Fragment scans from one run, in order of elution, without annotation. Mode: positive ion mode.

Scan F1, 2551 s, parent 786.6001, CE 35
353.774  19 | 495.511  27 | 502.527  100 |
504.380  15 | 506.323  18 | 512.990  15 |
524.414  69 | 597.526  16 | 601.407  14 |
603.371  17 | 604.552  19 | 611.513  17 |
613.300  21 | 615.967  16 | 623.678  40 |
673.575  38 | 674.480  22 | 737.621  20 |
743.305  17 | 749.173  26 | 750.687  16 |
752.473  14 | 760.175  20 | 766.610  80 |
767.593  64 | 768.345  32 | 769.153  18 |
769.958  23

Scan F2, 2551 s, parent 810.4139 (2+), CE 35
665.913  6 | 666.581  10 | 680.194  48 |
681.013  8 | 722.764  13 | 736.100  6 |
736.848  100 | 788.231  14 | 801.861  26 |
802.516  19 | 1065.391  7 | 1066.487  6 |
1164.465  15 | 1165.499  14 | 1166.513  5 |
1221.502  5 | 1222.573  7

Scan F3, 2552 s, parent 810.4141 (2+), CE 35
308.221  5 | 666.071  24 | 667.053  5 |
680.066  78 | 681.022  18 | 722.645  20 |
723.611  4 | 727.951  6 | 736.343  100 |
737.059  87 | 738.160  6 | 788.108  26 |
789.024  5 | 793.128  9 | 793.955  4 |
801.748  21 | 802.526  4 | 994.371  6 |
1065.374  13 | 1066.440  9 | 1164.454  29 |
1165.467  19 | 1166.536  7 | 1221.459  14 |
1222.555  10

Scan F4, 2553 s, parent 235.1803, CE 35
86.031  100 | 87.056  6 | 166.136  4

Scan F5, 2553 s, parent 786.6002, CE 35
260.207  22 | 273.112  22 | 331.312  16 |
354.248  18 | 405.267  23 | 455.167  31 |
457.074  26 | 461.201  15 | 492.436  21 |
493.709  100 | 502.452  86 | 503.435  34 |
506.251  74 | 524.375  98 | 607.755  28 |
623.265  22 | 625.492  27 | 649.476  18 |
671.630  21 | 672.630  18 | 688.331  34 |
736.388  29 | 739.377  21 | 740.253  31 |
749.697  23 | 758.102  18 | 767.680  64 |
768.666  33

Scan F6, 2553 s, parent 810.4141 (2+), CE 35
308.247  4 | 666.161  22 | 680.120  87 |
681.039  14 | 722.398  10 | 723.119  15 |
727.675  4 | 736.428  78 | 737.074  100 |
788.169  23 | 788.953  7 | 793.297  6 |
793.929  4 | 801.823  56 | 802.432  30 |
803.075  4 | 994.396  6 | 995.372  5 |
1065.419  14 | 1066.427  10 | 1164.497  29 |
1165.488  21 | 1166.510  6 | 1221.455  12 |
1222.488  12

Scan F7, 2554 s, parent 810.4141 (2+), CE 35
666.052  14 | 680.025  55 | 681.010  12 |
722.322  6 | 723.017  9 | 736.603  100 |
737.590  17 | 788.096  17 | 793.611  6 |
801.769  14 | 994.429  5 | 1065.458  7 |
1066.490  4 | 1164.456  18 | 1165.523  12 |
1166.509  4 | 1221.446  8 | 1222.509  5

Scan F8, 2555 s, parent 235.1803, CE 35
86.045  100 | 87.091  6 | 166.166  5

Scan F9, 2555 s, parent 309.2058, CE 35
197.028  4 | 244.016  6 | 273.199  20 |
279.974  5 | 282.053  4 | 291.169  100 |
292.241  6

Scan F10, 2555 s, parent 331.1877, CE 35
313.161  100

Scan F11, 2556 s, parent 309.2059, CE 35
244.058  7 | 265.962  5 | 273.207  20 |
279.997  7 | 282.079  4 | 291.148  100 |
292.227  5

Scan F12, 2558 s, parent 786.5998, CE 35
293.875  24 | 320.289  13 | 338.140  11 |
394.476  31 | 477.341  16 | 502.447  61 |
506.414  38 | 520.046  13 | 524.356  97 |
525.425  14 | 595.037  12 | 596.769  11 |
603.847  20 | 624.742  12 | 643.219  16 |
661.987  26 | 670.406  11 | 672.989  23 |
674.432  19 | 684.585  12 | 704.364  16 |
716.115  24 | 735.866  18 | 740.928  21 |
754.826  12 | 766.353  63 | 767.834  100 |
768.837  12

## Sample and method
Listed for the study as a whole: Jatropha curcas, blank sample
Acquired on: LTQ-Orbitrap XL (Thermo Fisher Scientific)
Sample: tissue: fruit; dev stage: stage 1 (female flower-buds); isolate: KDRI2022_SE15_JC0001; organism: Jatropha curcas
Data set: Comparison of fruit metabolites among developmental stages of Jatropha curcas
